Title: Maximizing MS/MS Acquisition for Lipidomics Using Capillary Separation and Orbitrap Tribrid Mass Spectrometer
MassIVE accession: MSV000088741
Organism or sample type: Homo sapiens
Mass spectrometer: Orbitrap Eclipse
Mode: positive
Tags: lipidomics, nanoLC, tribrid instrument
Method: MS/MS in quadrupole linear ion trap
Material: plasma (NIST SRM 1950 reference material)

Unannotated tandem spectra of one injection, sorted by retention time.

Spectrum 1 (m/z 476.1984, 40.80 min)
m/z = 142.0540 298.1960 225.9330 372.1430 300.0650 301.0911 224.9640 242.0101 240.0400 167.0400 301.9460 88.0180 227.0961 228.0331 297.2170 222.9890 241.0570 224.1500 149.0380 296.1270 168.0501 222.0931
Abundance = 100 38 38 38 35 32 30 29 28 26 25 23 23 21 21 20 20 19 18 17 16 16

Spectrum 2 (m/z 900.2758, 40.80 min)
m/z = 602.5440 603.5850 601.6110 600.4960 81.1021 599.5580 109.1090 263.2440 135.0560 355.1100 111.1180 97.0120 265.1750 107.0101 149.1010 79.0720 264.2791 338.2340 175.1510 137.1130 96.0260 93.0860
Abundance = 100 77 67 45 19 16 14 11 9 6 6 5 5 5 5 5 5 4 4 4 3 3

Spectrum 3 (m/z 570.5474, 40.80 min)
m/z = 95.0680 80.9900 71.0270 109.1080 83.0400 225.2171 97.0610 85.0511 67.0441 135.0890 226.2781 273.2850 111.0861 110.0830 81.9720 123.1181 89.0391 526.2480 255.1021 121.0990 133.1260 101.1170
Abundance = 100 78 69 60 57 49 38 38 35 34 30 30 26 24 24 22 20 19 18 17 17 16

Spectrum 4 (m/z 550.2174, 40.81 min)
m/z = 384.7700 426.7540 468.9871 356.7150 510.9420 239.0531 241.2121 240.1281 222.0990 221.1330 223.0300 225.9770 497.3871 383.8280 371.1091 297.0500 227.0180 166.9340 296.1390 224.8890 242.2400 224.0860
Abundance = 100 60 37 36 17 9 8 7 6 5 5 4 4 4 4 4 3 3 3 3 3 3

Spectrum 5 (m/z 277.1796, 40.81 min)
m/z = 222.0831 57.0270 60.0110 235.9140 158.8431 250.0460 259.9910 218.0900 184.0981 158.0610 160.1530 132.9961 261.0060 178.1040 205.0741 221.1071 190.0130 96.0500 193.9550 123.0750 137.0120 162.0781
Abundance = 100 90 63 41 39 37 34 33 28 27 26 24 22 22 22 22 21 21 20 20 20 18

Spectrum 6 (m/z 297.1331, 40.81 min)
m/z = 227.0860 225.0260 90.9891 73.0150 281.0540 226.0460 56.9380 228.9651 80.9981 97.0820 82.9860 71.0960 282.9130 68.9960 93.1040 75.0280 85.1131 109.1081 95.0230 91.9890 74.0200 125.0021
Abundance = 100 33 23 21 18 18 18 18 15 13 11 11 11 10 10 6 5 5 5 4 4 4

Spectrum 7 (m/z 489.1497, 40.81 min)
m/z = 105.0271 122.9841 418.8950 411.0321 411.3750 400.9091 419.3730 471.2650 102.1251 133.0561 149.0440 73.0230 265.0690 56.8950 391.6500 119.0191 203.8710 81.0500 236.0641 472.7301 91.0380 74.1030
Abundance = 100 80 75 43 37 31 23 22 19 15 13 13 12 11 11 11 10 10 10 10 10 9

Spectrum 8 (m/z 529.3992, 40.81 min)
m/z = 184.0591 104.0551 511.4810 103.0251 86.0660 258.0451 346.4020
Abundance = 100 72 18 7 4 3 3

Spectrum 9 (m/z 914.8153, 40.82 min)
m/z = 603.6330 88.0890 575.6951 184.0751 299.2500 270.3080 617.3650 95.0911 300.1960 611.8890 147.1360 409.3890 636.3300 579.5771 667.8670 772.6291 388.3031 709.5380 469.2700 632.3380 599.8530 526.5330
Abundance = 100 62 39 38 22 20 14 14 12 12 11 11 11 11 11 11 10 10 10 9 9 8

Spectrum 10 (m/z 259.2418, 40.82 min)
m/z = 147.0990 133.0840 95.0801 161.0541 119.0150 123.1560 105.0250 56.9691 121.1510 175.0420 107.0360 109.0560 69.0150 203.1060 81.0270 101.1390 135.1200 173.1241 111.0220 83.0440 93.0340 217.0580
Abundance = 100 94 60 58 52 46 45 37 37 33 33 31 30 29 29 24 23 21 20 19 18 18

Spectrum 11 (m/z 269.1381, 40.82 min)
m/z = 99.0340 100.0591 57.0000 54.9701 71.0031 228.0070 214.0141 85.0690 196.0560 252.0160 69.0610 171.0351 139.0161 55.9050 97.0541 95.0790 186.0341 123.0540 97.8591 109.0440 58.0821 168.0480
Abundance = 100 48 36 35 18 16 14 12 11 11 10 10 10 8 8 7 7 7 6 5 5 5

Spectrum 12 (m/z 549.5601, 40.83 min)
m/z = 549.5640 95.1111 81.0751 83.1200 109.1401 68.9800 97.1020 71.0561 121.0630 135.0691 67.0141 123.1350 237.2050 111.0820 239.2290 149.0740 137.0981 265.2600 219.2390 313.3320 107.1200 211.2151
Abundance = 100 19 12 11 10 10 9 9 8 8 7 6 6 5 4 4 4 4 4 3 3 3

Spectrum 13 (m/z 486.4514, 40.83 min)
m/z = 60.0591 102.0751 307.1400 451.3300 429.5140 214.9781 201.8480 214.0901 385.6660 389.4790 226.0221 358.8070 109.0520 433.1760 149.1780 467.9980 358.2721 400.7260 359.9661 188.9341 427.6620 163.1471
Abundance = 100 19 8 6 6 6 5 5 5 4 4 4 4 4 4 4 4 4 4 3 3 3

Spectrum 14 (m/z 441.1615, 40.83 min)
m/z = 99.1080 352.1021 356.6810 381.3320 158.9901 370.8230 95.0470 398.8550 265.1950 135.1601 385.2580 111.1020 83.0720 109.0910 153.0970 71.0690 102.0900 84.9840 56.9321 181.0030 311.7790 97.0881
Abundance = 100 32 26 11 10 9 6 5 5 4 4 4 4 3 3 3 3 3 3 3 3 2

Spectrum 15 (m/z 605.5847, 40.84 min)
m/z = 299.2410 570.5781 346.3860 95.0220 83.0970 264.2720 123.1340 81.0720 265.2130 97.1060 135.1071 121.0730 149.1250 71.0011 67.0020 96.0981 165.0910 587.5530 68.9290 85.0860 571.0880 282.3241
Abundance = 100 89 89 28 23 22 20 18 17 16 13 13 11 11 10 9 8 8 7 7 6 6

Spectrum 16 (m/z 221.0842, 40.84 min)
m/z = 148.9901 91.0611 73.0080 92.9380 177.0801 57.0381 75.0610 92.0400 208.9230 121.0760 44.9041 95.0400 74.0741 162.9741 109.0991 167.0531 99.0601 89.0370 107.1390 195.1990 139.0180 58.9500
Abundance = 100 25 16 15 7 7 7 7 6 5 5 4 4 4 4 3 3 3 3 3 3 3

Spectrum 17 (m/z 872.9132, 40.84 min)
m/z = 599.5990 575.4290 575.9901 573.9960 601.3760 577.4010 855.8090 525.7750
Abundance = 100 67 66 10 9 6 3 2

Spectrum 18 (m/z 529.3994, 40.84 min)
m/z = 184.0201 104.0520 512.3880 102.1410 185.1221 369.3740 513.0440 480.1860 184.7810 146.9800 442.7650 352.1730 108.9770 326.0211 417.1000 357.7900 500.5901 103.0691 295.2321 68.9790 484.4100 150.8680
Abundance = 100 78 20 20 18 14 6 6 6 6 6 5 5 4 4 4 4 3 3 3 3 3

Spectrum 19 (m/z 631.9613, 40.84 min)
m/z = 465.8870 549.9320 423.6890 522.8580 509.0300 507.8921 480.9991 381.9940 353.6550 372.8320 424.1030 354.6901 382.8160 613.6151 424.9990 358.0270 356.7281 382.4620 496.7480 540.9610 581.8671 526.0961
Abundance = 100 89 63 55 52 52 47 42 40 31 30 30 26 26 25 24 21 19 19 18 18 17

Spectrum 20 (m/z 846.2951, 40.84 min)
m/z = 575.5480 549.5270 573.5441 547.6100 601.5541 95.0230 81.0001 577.5320 121.1540 109.1260 603.5950 239.1080 97.0810 149.0540 220.9890 123.1601 313.3380 263.2750 135.0121 83.0430 573.9951 339.1920
Abundance = 100 98 81 64 25 19 18 16 12 11 11 9 8 8 7 7 7 7 6 6 6 5

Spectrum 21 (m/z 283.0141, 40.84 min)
m/z = 142.1671 88.0760 54.9421 141.8371
Abundance = 100 35 10 5

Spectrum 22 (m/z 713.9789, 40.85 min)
m/z = 382.8240 466.8560 508.9321 424.7080 576.8340 540.9510 603.9941 512.7600 425.0620 355.0001 481.7690 534.8980 398.7600 482.1161 397.9460 423.8721 562.7090 590.2051 440.0791 509.5020 493.7050 465.7930
Abundance = 100 70 57 44 44 41 37 35 31 25 24 21 21 20 20 17 16 13 13 12 12 11

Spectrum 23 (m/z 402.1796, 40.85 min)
m/z = 148.9770 298.0511 363.1950 227.9680 225.8601 71.0750 227.0260 242.1640 56.9731 224.0551 123.0630 223.0561 221.9621 221.1070 85.1131 224.9290 387.3150 99.0420 297.1200 239.1270 285.3401 295.9801
Abundance = 100 71 67 59 57 55 50 38 36 35 32 31 29 28 25 22 21 20 17 17 16 14

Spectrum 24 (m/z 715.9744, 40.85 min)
m/z = 510.9710 384.7671 426.8090 468.8570 578.9030 606.0560 514.8181 483.8210 356.7140 542.9620 441.7760 399.7900 400.8260 564.8710 563.9351 591.9481 515.8870 536.8140 521.7900 472.6971 425.6860 370.2810
Abundance = 100 85 74 68 54 53 41 37 35 33 28 24 24 21 19 14 13 12 11 11 11 9

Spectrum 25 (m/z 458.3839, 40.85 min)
m/z = 127.0830 308.3420 203.1281 88.0891 181.1230 198.9560 402.2621 109.0451 184.9640 70.9740 189.0040 153.0280 397.8940 265.0970 184.1030 309.3040 387.0410 339.3110 233.1801 85.0000 358.8550 123.0421
Abundance = 100 78 49 23 23 20 16 14 11 11 11 11 10 9 9 8 8 7 7 6 6 6

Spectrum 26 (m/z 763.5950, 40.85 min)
m/z = 184.0130 185.0900 186.0420 86.1021 286.3381 703.8651 479.4180 746.3450 391.7591 87.0500
Abundance = 100 32 26 6 5 3 3 2 2 2

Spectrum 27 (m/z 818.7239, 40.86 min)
m/z = 184.0730 547.5240 573.5970 185.0341 575.6021 635.5850 519.5370 551.5511 523.5660 759.5710 521.3620 185.9560 123.0620 86.0560 219.2480 311.2580 135.0870 95.0210 545.3340 601.7360 521.7010 341.1471
Abundance = 100 12 11 10 7 7 7 7 7 6 6 5 5 5 5 5 4 4 4 4 4 4

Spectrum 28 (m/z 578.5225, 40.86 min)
m/z = 95.1201 81.0180 109.0861 71.0680 97.0820 96.0550 69.0050 66.9461 123.1210 85.0960 239.1880 135.0550 121.0620 148.9740 124.0680 111.1490 266.2400 122.0780 265.0560 137.0720 82.0560 72.0750
Abundance = 100 80 71 48 47 47 43 35 34 32 25 23 22 21 21 20 19 19 18 17 17 16

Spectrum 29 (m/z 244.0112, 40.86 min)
m/z = 83.0561 54.9100 72.9541 159.9151 216.0220 112.0441 104.8830 187.8811 57.9811 162.1870 113.9591 84.9391 95.0990 141.9351 113.0890 155.9990 97.0430 56.9660 157.8710 130.0420 133.9220 201.9421
Abundance = 100 90 26 12 8 5 3 3 3 3 3 3 3 3 3 3 2 2 2 2 2 2

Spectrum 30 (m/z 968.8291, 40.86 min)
m/z = 88.1100 114.0320 183.9550 598.6421 806.7541 313.3300 111.9211 676.7920 147.0020 557.0590 809.8250 142.0790 752.5230 613.5300 739.2070 582.1350 524.2401 173.1230 780.6771 624.1810 933.4430 263.7510
Abundance = 100 12 8 5 4 4 4 4 3 3 3 3 3 3 3 3 3 3 3 3 2 2

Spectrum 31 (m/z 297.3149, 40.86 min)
m/z = 227.0520 225.1080 54.9980 91.1260 225.9850 72.9641 81.1060 283.0330 97.0620 228.9960 71.0320 93.0100 69.0810 85.1160 95.1271 111.0770 82.9890 74.9910 123.0490 107.0541 133.0090 280.9131
Abundance = 100 45 43 25 25 24 24 18 16 15 11 11 10 10 10 9 9 7 7 6 6 6

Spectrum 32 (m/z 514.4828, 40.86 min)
m/z = 88.0141 356.8000 384.4510 100.0930 384.8620 398.7340 357.2070 426.9140 398.4310 57.0010 212.9521 399.8400 119.0931 256.0691 149.0900 496.5391 358.0760 403.2190 133.1150 385.2040 59.0540 85.0610
Abundance = 100 34 22 17 15 12 9 7 6 5 4 4 4 4 4 4 4 4 3 3 3 3

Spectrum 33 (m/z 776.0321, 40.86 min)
m/z = 719.0261 581.8890 513.8390 608.9310 470.9210 544.8820 429.7710 512.7971 517.1431 517.6920 595.0110 545.8521 513.4741 471.7780 401.8250 522.5290 518.0910 386.9131 554.7661 359.0571 567.0831 511.7670
Abundance = 100 84 68 62 55 50 47 45 44 40 38 36 34 32 31 30 29 25 25 24 22 21

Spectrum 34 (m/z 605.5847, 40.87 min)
m/z = 571.5450 300.2751 346.2270 347.2710 83.0900 571.9270 202.1361 299.1850 123.1020 71.0120 94.9600 109.1300 356.1810 522.8240 542.9600 567.5320 84.0831 386.7020 522.4820 69.0121 264.2110 139.0790
Abundance = 100 84 84 44 36 34 34 33 33 25 24 23 20 20 18 17 15 14 14 13 13 13

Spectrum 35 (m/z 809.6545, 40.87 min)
m/z = 184.1111 185.0350 626.5441 550.4880 750.6140 510.4011 86.1220 509.6020 536.5320 549.4480 564.5930 146.9300 538.5620 124.9780 522.4451 535.4340
Abundance = 100 13 11 7 6 6 5 4 4 4 4 3 3 2 2 2

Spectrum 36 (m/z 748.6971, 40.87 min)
m/z = 102.1421 184.1541 85.0561 385.2140 624.6240 185.1140 100.0660
Abundance = 100 37 10 4 4 3 3

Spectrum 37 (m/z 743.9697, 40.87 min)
m/z = 620.8920 538.9131 511.8290 496.7981 412.8181 454.8480 427.6670 469.7511 525.9860 426.7381 579.1320 184.1010 399.8800 454.4560 483.7610 400.7601 385.1021 487.3400 578.7330 313.2981 510.8870 429.0670
Abundance = 100 89 64 54 40 40 26 23 21 17 16 15 14 12 12 12 11 11 10 9 9 9

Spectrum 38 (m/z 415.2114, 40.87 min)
m/z = 119.1160 120.0940 345.9200 73.0780 91.0160 74.0180 398.3811 202.1581 346.3540 344.8310 70.9660 399.4081 135.0780 310.2270 111.0130
Abundance = 100 51 11 8 7 5 4 4 3 2 2 2 2 2 2

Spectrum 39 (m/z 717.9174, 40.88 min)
m/z = 512.8851 470.9621 523.9860 607.9380 429.0300 184.0211 580.8870 565.9271 356.8070 470.5500 551.9930 657.9291 486.0560 594.0270 496.0520 426.7680 400.9990 497.6520 428.7030 485.5830 581.1910 358.9630
Abundance = 100 73 72 55 52 50 43 29 28 26 25 25 25 24 21 20 20 20 20 20 19 19

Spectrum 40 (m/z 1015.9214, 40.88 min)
m/z = 369.3841 161.0120 147.1821 451.4621 94.9851 243.0351 233.1770 135.0770 287.0310 109.0150 203.1830 845.0201 187.0280 238.0600 645.6000 333.0750 368.9360 592.6720 81.1091 737.8160 120.9731 257.2400
Abundance = 100 53 53 27 22 21 19 18 17 16 16 15 15 12 12 12 11 11 11 11 10 10

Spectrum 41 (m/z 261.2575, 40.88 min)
m/z = 149.1301 121.0830 95.1300 107.0531 243.2280 80.9981 56.9281 135.0810 219.2070 109.0600 83.0760 92.9970 177.1301 159.9330 69.0050 54.9290 163.1370 201.0900 85.0591 122.9611 137.1240 158.8571
Abundance = 100 86 74 74 60 60 59 58 54 45 43 36 33 30 27 26 26 25 22 21 18 18

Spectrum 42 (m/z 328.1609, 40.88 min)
m/z = 239.0130 221.1870 224.9070 98.9991 234.0540 56.9160 69.0120 91.1260 229.1951 71.0360 80.8840 73.0850 153.0800 311.1730 153.8590 313.0981 227.0151 110.9840 250.8630 162.0100 251.2560 310.2380
Abundance = 100 63 38 26 13 12 8 8 7 6 6 6 6 6 6 5 5 5 4 4 4 4

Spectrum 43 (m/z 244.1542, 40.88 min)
m/z = 55.0020 83.0751 159.9250 73.0180 216.1050 188.0751 226.1540 132.1140 162.1781 129.8390 198.1731 56.8900 134.0530 114.1010 78.9850 102.1010 81.0120 148.0671 170.1341 97.0481 94.9840 149.1081
Abundance = 100 87 24 21 9 8 7 7 6 6 5 5 5 5 5 4 4 4 4 4 4 4

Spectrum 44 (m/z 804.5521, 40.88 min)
m/z = 621.5350 184.0300 745.5140 551.3450 86.0250 146.8821 607.6050 599.5291 622.0161 495.3880 607.2831 313.2670 663.6130 441.2511 489.3221 522.5990 535.0920 232.9041 142.0740 184.9950 310.9400 650.7690
Abundance = 100 43 37 14 13 12 12 12 10 10 9 8 7 5 4 4 3 3 3 3 2 2

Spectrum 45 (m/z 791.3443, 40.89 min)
m/z = 184.0560 315.3760 651.4240 521.4670 733.4141 775.3591 495.3990 577.5000 609.6121 519.4501 547.6680 575.5150 313.9780 774.5751 81.0580 147.0110 311.1490 125.0511 592.7170 168.9000 604.2590 111.1350
Abundance = 100 25 8 7 6 5 5 5 4 4 3 3 3 3 3 3 3 3 3 3 2 2

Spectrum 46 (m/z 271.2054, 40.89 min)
m/z = 142.1051 229.0670 88.1011 129.9951 95.0890 56.9310 147.0470 54.9041 175.0220 81.0170 98.9900 252.9440 173.0990 121.0770 93.1190 159.1090 187.1030 107.0190 144.9510 133.1311 135.1731 123.0671
Abundance = 100 59 54 53 46 45 36 32 31 29 27 24 24 23 20 19 17 17 16 16 14 13

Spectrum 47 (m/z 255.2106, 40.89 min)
m/z = 56.9501 199.0800 69.0381 195.0710 83.0500 173.0350 109.0710 80.9710 159.0620 94.9960 121.1080 55.0371 114.0430 96.9680 99.0820 70.9540 237.0751 185.0851 157.0200 227.2140 149.0310 142.0770
Abundance = 100 96 92 68 51 50 43 42 40 40 37 37 36 30 30 29 28 26 26 26 25 22

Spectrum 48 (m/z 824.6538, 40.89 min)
m/z = 184.0220 641.6451 765.5800 551.4371 185.0130 85.9940 94.9950 264.0280 667.4220 109.0170 245.2510 263.1601 534.5920 526.7120 541.3060 517.4110
Abundance = 100 18 10 9 8 6 5 4 4 3 3 3 3 2 2 2

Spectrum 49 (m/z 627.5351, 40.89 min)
m/z = 627.5330 95.1101 341.3300 81.0270 109.1251 66.9890 135.0461 83.0740 121.0960 79.0490 97.0511 107.0941 123.0350 68.9800 163.0510 105.0810 241.0900 133.0980 148.9610 119.0690 289.2470 291.2480
Abundance = 100 23 21 14 11 11 9 8 8 7 6 6 5 5 5 5 5 4 4 4 4 4

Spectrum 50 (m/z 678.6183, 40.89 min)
m/z = 554.9960 470.9170 386.7390 428.6780 527.8110 512.9510 443.6830 401.7631 358.7170 184.0250 587.0440 369.4060 528.4241 442.7140 486.0210 358.3600 485.6760 359.0710 660.7571 384.8590 402.6850 468.6800
Abundance = 100 87 53 52 50 50 33 23 20 18 17 15 11 10 10 9 8 8 8 8 7 7

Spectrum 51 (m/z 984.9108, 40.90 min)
m/z = 102.0600 338.2300 130.1630 135.1201 81.1120 967.0530 147.0790 498.4030 107.0431 259.1390 177.1260 121.0421 535.8871 789.3300 122.9691 103.0660 111.0670 321.1280 593.7490 284.8851 301.0490 182.9970
Abundance = 100 66 12 8 8 7 7 7 6 6 6 6 5 5 5 5 5 5 5 5 4 4

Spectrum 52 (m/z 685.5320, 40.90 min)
m/z = 570.5610 685.5370 359.1430 430.0390 356.1090 360.0540 221.0670 73.0490 184.1780 166.9841 91.1091 428.9111 355.1250 285.0741 111.0591 81.0300 485.4991 299.1351 224.9970 571.1940 471.0881 95.0080
Abundance = 100 55 25 17 16 12 8 8 8 8 7 7 6 5 5 4 4 4 4 4 3 3

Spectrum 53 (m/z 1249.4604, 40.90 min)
m/z = 620.8101 538.9560 511.8500 412.7640 496.8271 619.8751 537.9510 621.2710 524.7921 356.7541 510.1611 469.8841 597.0960 453.7980 525.9590 491.9540 440.7161 455.2320 468.8590 399.6990 161.0540 187.1381
Abundance = 100 61 57 38 30 29 26 26 26 25 20 19 18 18 16 16 16 16 15 14 13 12

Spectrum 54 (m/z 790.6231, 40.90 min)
m/z = 184.0500 185.0361 186.0670 86.1131 731.7240 649.8360 649.3970 144.1210 772.6790 124.9611
Abundance = 100 23 13 3 3 2 2 2 2 2

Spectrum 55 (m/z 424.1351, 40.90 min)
m/z = 99.0350 353.8030 89.0861 381.6610 368.0031 238.9120 355.3860 56.9810 406.2120 184.0480 268.3310 353.2831 352.3210 357.0220 96.9890 58.8960 382.1060 156.9070 202.0850 285.0070 287.2570 396.8710
Abundance = 100 52 20 14 12 9 8 8 7 7 7 6 6 6 6 6 6 5 5 5 5 5

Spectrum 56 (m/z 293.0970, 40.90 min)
m/z = 123.0490 293.1010 101.0340 148.9960 197.0810 265.1871 94.9881 209.2360 177.0530 191.1390 56.9940 237.2041 58.9440 71.0640 109.1401 193.1581 163.1920 85.0310 131.0711 81.0580 68.9821 83.0490
Abundance = 100 76 70 19 19 9 9 9 8 7 7 6 6 6 5 5 5 5 5 5 4 4

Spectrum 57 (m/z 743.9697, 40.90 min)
m/z = 184.1440 540.9700 622.9670 513.8860 456.9481 414.8510 498.9041 471.7961 527.9200 185.0351 498.5840 430.0311 429.6521 485.6910 539.9241 428.8970 703.9540 87.0250 472.7110 552.4030 471.0310 513.4700
Abundance = 100 78 58 45 34 26 26 23 20 19 16 16 15 11 10 10 9 9 9 8 8 7

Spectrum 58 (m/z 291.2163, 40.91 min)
m/z = 120.9230 56.9551 105.1020 123.0671 197.2100 245.1050 272.9171 148.9610 179.0520 196.7961 255.1081 135.1181 83.0440 230.9880 58.9801 181.0980 68.9190 101.0330 147.0301 136.9940 107.0970 89.0140
Abundance = 100 35 28 28 26 16 15 14 12 11 11 11 11 11 10 10 9 9 9 9 9 9

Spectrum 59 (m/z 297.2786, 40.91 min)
m/z = 227.0251 56.9551 225.1111 73.0260 91.0810 54.9030 226.0000 283.0410 69.0210 81.0360 82.9741 228.9951 280.9280 93.0780 75.0130 121.1330 71.0540 228.0550 125.0760 135.1050 94.9670 133.0660
Abundance = 100 30 27 25 25 20 16 15 13 13 12 11 11 10 10 10 8 8 8 7 6 6

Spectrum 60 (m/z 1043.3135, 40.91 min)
m/z = 553.0361 426.7760 384.7530 525.7900 468.8470 510.8790 400.6790 583.9070 425.7751 698.9600 467.6781 551.9520 584.9971 698.2150 356.9420 484.8680 698.5770 526.2740 284.8870 759.0070 477.7400 604.8240
Abundance = 100 40 39 38 36 34 20 15 15 15 14 14 13 12 12 12 11 11 11 10 10 10

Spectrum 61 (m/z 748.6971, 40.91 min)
m/z = 88.0460 626.4280 626.7670 146.9381 361.0660 361.3740 184.0350 129.1151 202.9750 121.0630 466.4201 364.3360 492.4100 81.0260 604.3760 387.2810 604.8610 97.0641 309.7511 67.0911 229.0850 521.7811
Abundance = 100 96 73 60 56 54 51 49 34 34 29 21 21 20 19 18 18 18 17 17 17 17

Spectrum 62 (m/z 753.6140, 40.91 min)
m/z = 184.0291 185.0460 185.9601 570.5830 86.0840
Abundance = 100 32 11 6 6

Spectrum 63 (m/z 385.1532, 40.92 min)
m/z = 227.0520 224.9991 241.1240 301.0800 223.0380 225.9920 149.0040 358.9731 167.0030 298.9670 73.0580 239.0800 221.0810 228.9960 90.9910 297.1340 151.0750 222.1181 283.1530 298.1560 240.0541 330.9550
Abundance = 100 87 41 41 36 34 32 31 30 30 27 27 25 24 19 18 16 13 10 10 9 9
